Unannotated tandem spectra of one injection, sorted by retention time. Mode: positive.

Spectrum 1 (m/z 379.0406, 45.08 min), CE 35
310.9762, 1000; 310.0119, 318

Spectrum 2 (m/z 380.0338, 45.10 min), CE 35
311.9757, 1000

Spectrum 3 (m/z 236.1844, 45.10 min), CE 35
87.1277, 574; 86.1113, 1000

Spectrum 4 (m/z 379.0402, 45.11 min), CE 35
310.9587, 1000; 309.9700, 309

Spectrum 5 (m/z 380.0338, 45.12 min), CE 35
311.9487, 1000

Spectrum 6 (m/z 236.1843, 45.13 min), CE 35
87.1735, 588; 86.0926, 1000

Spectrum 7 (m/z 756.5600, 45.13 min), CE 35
738.5219, 185; 690.8273, 230; 655.4545, 294; 624.3448, 172; 615.5198, 59; 599.1635, 268; 573.1201, 531; 556.8212, 201; 525.3896, 84; 504.4500, 59; 502.6971, 423; 500.4957, 735; 496.2944, 1000; 495.5857, 109; 493.2283, 262; 478.4061, 109; 477.3080, 72; 441.2086, 114; 436.0611, 42; 251.1961, 89

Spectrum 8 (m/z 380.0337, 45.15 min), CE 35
311.9274, 1000

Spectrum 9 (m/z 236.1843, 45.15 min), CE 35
87.1069, 630; 86.1014, 1000

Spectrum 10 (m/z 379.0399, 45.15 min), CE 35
310.9723, 1000; 309.9935, 286

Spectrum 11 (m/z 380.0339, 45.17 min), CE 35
311.9070, 1000

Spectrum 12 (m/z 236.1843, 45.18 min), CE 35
87.1232, 562; 86.1342, 1000

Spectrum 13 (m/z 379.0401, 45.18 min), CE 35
310.9698, 1000; 309.9937, 307

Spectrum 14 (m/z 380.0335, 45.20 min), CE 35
311.9597, 1000

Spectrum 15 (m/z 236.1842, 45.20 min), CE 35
87.1167, 552; 86.1190, 1000

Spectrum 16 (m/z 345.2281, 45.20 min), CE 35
327.1786, 101; 308.8772, 51; 279.1085, 1000; 261.2727, 183; 183.1211, 52; 181.0572, 410; 163.1504, 46; 127.1344, 72

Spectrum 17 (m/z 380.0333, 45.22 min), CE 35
311.9184, 1000

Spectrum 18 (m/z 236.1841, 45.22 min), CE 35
87.1128, 615; 86.0754, 1000

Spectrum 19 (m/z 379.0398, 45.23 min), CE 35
310.9492, 1000; 309.9737, 327

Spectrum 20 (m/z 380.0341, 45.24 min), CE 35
311.9348, 1000

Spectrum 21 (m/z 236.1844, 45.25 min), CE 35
87.1268, 545; 86.1296, 1000

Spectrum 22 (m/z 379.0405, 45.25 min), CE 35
310.9698, 1000; 309.9687, 306

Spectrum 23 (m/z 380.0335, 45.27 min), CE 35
311.9521, 1000

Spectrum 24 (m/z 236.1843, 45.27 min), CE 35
87.0706, 517; 86.0851, 1000

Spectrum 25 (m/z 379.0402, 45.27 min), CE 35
311.0655, 1000; 310.0042, 318

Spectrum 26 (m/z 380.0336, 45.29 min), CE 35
311.9442, 1000

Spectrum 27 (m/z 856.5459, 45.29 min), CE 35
838.6703, 300; 837.7075, 224; 810.7128, 188; 693.1108, 305; 625.4253, 281; 609.4063, 344; 607.4437, 938; 551.4338, 227; 542.9162, 204; 527.4201, 1000; 525.4691, 288; 515.4037, 229; 513.4568, 370; 509.2698, 319; 502.3507, 287; 479.2418, 203; 478.5334, 188; 455.1749, 245; 441.2410, 231; 435.4178, 368; 417.3051, 224; 275.2999, 225

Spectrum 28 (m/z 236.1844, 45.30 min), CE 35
87.0949, 592; 86.0979, 1000

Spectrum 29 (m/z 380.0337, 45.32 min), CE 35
311.9134, 1000

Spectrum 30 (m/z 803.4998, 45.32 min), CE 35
785.2933, 682; 767.3375, 238; 749.3376, 85; 729.5886, 101; 705.4654, 81; 691.5031, 54; 673.0895, 56; 641.3940, 1000; 623.4052, 806; 613.4879, 74; 605.4297, 143; 585.4332, 50; 561.3349, 143; 549.2575, 79; 543.5078, 134; 531.4358, 61; 529.4866, 88; 527.1920, 76; 525.5094, 121; 513.3270, 70; 349.1733, 84; 275.3400, 61

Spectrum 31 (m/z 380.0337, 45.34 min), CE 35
311.9451, 1000

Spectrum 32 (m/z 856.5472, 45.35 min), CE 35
838.4662, 322; 758.4442, 172; 715.2077, 162; 694.3181, 151; 693.2574, 193; 640.5758, 148; 625.3733, 601; 609.5112, 199; 607.4241, 822; 545.4972, 327; 543.5013, 238; 527.3669, 1000; 525.5809, 185; 517.4970, 143; 513.4708, 355; 489.3353, 148; 475.2282, 214; 441.2168, 139; 435.3615, 410; 407.2044, 156; 349.1914, 140; 275.3375, 156

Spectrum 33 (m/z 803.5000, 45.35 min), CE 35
785.3795, 711; 767.3353, 271; 749.3033, 170; 729.2077, 156; 705.2810, 113; 669.4296, 66; 641.4443, 1000; 623.9957, 68; 623.2978, 758; 605.4926, 125; 595.3619, 171; 585.4870, 62; 567.2333, 130; 561.1935, 123; 543.3360, 175; 529.4139, 76; 527.4719, 65; 525.3884, 111; 509.0559, 52; 501.4653, 79; 349.3195, 81; 275.2198, 76

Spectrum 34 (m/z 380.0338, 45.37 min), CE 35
311.9235, 1000

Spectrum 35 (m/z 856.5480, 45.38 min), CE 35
771.3815, 250; 728.3375, 464; 717.5936, 219; 693.1968, 490; 671.3281, 224; 625.4249, 941; 609.5598, 241; 607.4595, 667; 568.8451, 319; 543.4766, 325; 527.3433, 1000; 515.5103, 474; 513.5199, 366; 509.3984, 201; 478.3199, 269; 463.4541, 270; 443.1473, 204; 436.9907, 237; 435.2952, 200; 367.4137, 206; 335.3528, 201; 275.2467, 396

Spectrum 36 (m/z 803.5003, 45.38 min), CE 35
786.3109, 116; 785.3400, 953; 781.0862, 92; 767.2703, 235; 749.3145, 130; 729.4683, 213; 715.7286, 80; 705.2531, 177; 687.3164, 71; 673.1955, 74; 641.3192, 1000; 623.3641, 703; 618.6006, 64; 605.3337, 126; 567.4794, 65; 561.3572, 65; 549.4772, 73; 543.3240, 169; 531.4359, 84; 525.4274, 91; 513.3849, 83; 453.4277, 66

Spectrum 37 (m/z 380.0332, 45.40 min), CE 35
311.8959, 1000

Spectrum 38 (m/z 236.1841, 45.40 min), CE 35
87.0936, 591; 86.0817, 1000

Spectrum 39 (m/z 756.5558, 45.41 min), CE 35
738.6209, 279; 728.1327, 95; 697.5383, 138; 658.6413, 119; 615.4426, 1000; 577.5617, 46; 573.4504, 224; 544.6083, 120; 533.3424, 50; 500.4091, 587; 496.3916, 414; 476.5063, 112; 465.5361, 109; 322.1282, 257; 297.1854, 265; 222.0780, 78

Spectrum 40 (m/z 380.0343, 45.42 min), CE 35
311.9091, 1000

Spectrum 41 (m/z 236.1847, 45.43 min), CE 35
87.0763, 541; 86.0769, 1000

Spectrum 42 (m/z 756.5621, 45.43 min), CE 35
739.5649, 106; 692.2080, 72; 644.5178, 200; 615.1698, 170; 614.0396, 67; 607.1970, 120; 600.1697, 102; 576.2776, 45; 573.8078, 234; 520.4725, 83; 502.3422, 144; 500.4844, 423; 499.8618, 230; 497.2786, 48; 496.2242, 1000; 486.2599, 83; 478.4030, 590; 435.1514, 500; 419.4066, 111

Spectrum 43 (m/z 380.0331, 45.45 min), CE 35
311.9340, 1000

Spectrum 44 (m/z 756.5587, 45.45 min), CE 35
739.8520, 112; 658.3254, 115; 632.7164, 52; 615.5084, 322; 614.7578, 123; 595.4260, 112; 591.8566, 109; 573.4378, 132; 564.2806, 44; 519.8547, 169; 518.5090, 75; 500.2923, 1000; 496.4337, 814; 399.0195, 77; 379.1733, 94; 375.4437, 101; 346.3091, 89; 281.1906, 151

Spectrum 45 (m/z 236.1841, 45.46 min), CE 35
87.1126, 569; 86.0942, 1000

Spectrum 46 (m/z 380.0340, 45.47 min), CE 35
311.9619, 1000

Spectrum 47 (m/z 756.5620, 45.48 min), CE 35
658.4778, 46; 627.7840, 56; 615.4424, 902; 612.3990, 96; 601.6686, 125; 594.5409, 271; 573.8516, 107; 555.0787, 176; 529.8185, 259; 520.0464, 119; 518.8746, 219; 503.6768, 66; 501.2909, 127; 500.2224, 1000; 496.3991, 683; 460.0195, 156; 381.1219, 123; 325.3396, 249

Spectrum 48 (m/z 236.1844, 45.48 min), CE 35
87.1539, 640; 86.1141, 1000

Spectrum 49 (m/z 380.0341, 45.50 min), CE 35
311.9211, 1000

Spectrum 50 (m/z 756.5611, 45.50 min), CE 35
739.8427, 459; 669.1945, 49; 615.5553, 1000; 614.3893, 344; 601.7097, 119; 573.7676, 583; 519.3228, 402; 518.3998, 127; 515.5899, 61; 500.3990, 980; 496.2903, 712; 492.6751, 71; 482.4265, 327; 478.4854, 613

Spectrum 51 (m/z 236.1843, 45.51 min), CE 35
87.1271, 607; 86.0998, 1000

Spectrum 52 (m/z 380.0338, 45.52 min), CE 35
311.9288, 1000

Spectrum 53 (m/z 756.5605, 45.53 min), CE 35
690.4672, 118; 615.4580, 65; 614.4995, 114; 599.5157, 56; 573.9798, 78; 519.6177, 156; 518.2109, 383; 501.0156, 151; 500.4111, 711; 499.1995, 165; 496.2056, 667; 478.4598, 1000; 477.7035, 274; 459.1735, 122; 415.3817, 87; 347.2897, 64; 266.1270, 56

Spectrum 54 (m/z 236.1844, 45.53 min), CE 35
87.1160, 584; 86.1027, 1000

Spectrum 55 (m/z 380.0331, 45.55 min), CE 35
311.9409, 1000

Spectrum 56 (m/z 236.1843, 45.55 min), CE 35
87.0714, 614; 86.0916, 1000

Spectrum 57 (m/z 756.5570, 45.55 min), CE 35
712.9420, 96; 681.2756, 116; 615.5320, 1000; 604.4440, 76; 601.6248, 101; 597.6108, 160; 573.4654, 157; 520.2985, 101; 518.3593, 86; 502.4974, 105; 501.3544, 106; 500.3945, 275; 496.3412, 450; 485.1263, 180; 478.3098, 778; 476.5621, 54; 469.0708, 67; 459.1829, 53; 403.4787, 54; 221.1354, 57

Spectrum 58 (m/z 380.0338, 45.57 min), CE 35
311.9415, 1000

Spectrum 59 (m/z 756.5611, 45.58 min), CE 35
739.1987, 65; 737.7739, 92; 728.3120, 130; 696.7026, 87; 658.7610, 80; 615.5970, 136; 614.5701, 93; 613.2825, 172; 607.3249, 66; 574.6447, 90; 573.5799, 64; 520.7100, 49; 502.4711, 150; 500.3932, 319; 499.5409, 117; 496.4288, 1000; 494.3808, 64; 478.4360, 189

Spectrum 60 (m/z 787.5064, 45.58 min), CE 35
769.4385, 192; 751.3658, 76; 649.4307, 40; 625.4284, 1000; 607.4047, 348; 551.5438, 48; 502.5692, 51

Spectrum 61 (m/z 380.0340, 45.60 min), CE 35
311.9095, 1000

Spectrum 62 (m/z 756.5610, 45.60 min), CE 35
738.4495, 305; 737.4568, 84; 658.3942, 173; 650.2337, 46; 599.2881, 43; 573.5526, 286; 519.3175, 64; 502.7729, 141; 500.3115, 1000; 496.2431, 285; 478.3719, 368

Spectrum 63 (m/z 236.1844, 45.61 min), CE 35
87.2240, 592; 86.1208, 1000

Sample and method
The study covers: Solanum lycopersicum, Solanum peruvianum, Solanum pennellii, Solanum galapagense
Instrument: LTQ-FT (Thermo Fisher Scientific)
Sample: cultivar: LA1777; organism: Solanum habrochaites; tissue: fruit
Dataset: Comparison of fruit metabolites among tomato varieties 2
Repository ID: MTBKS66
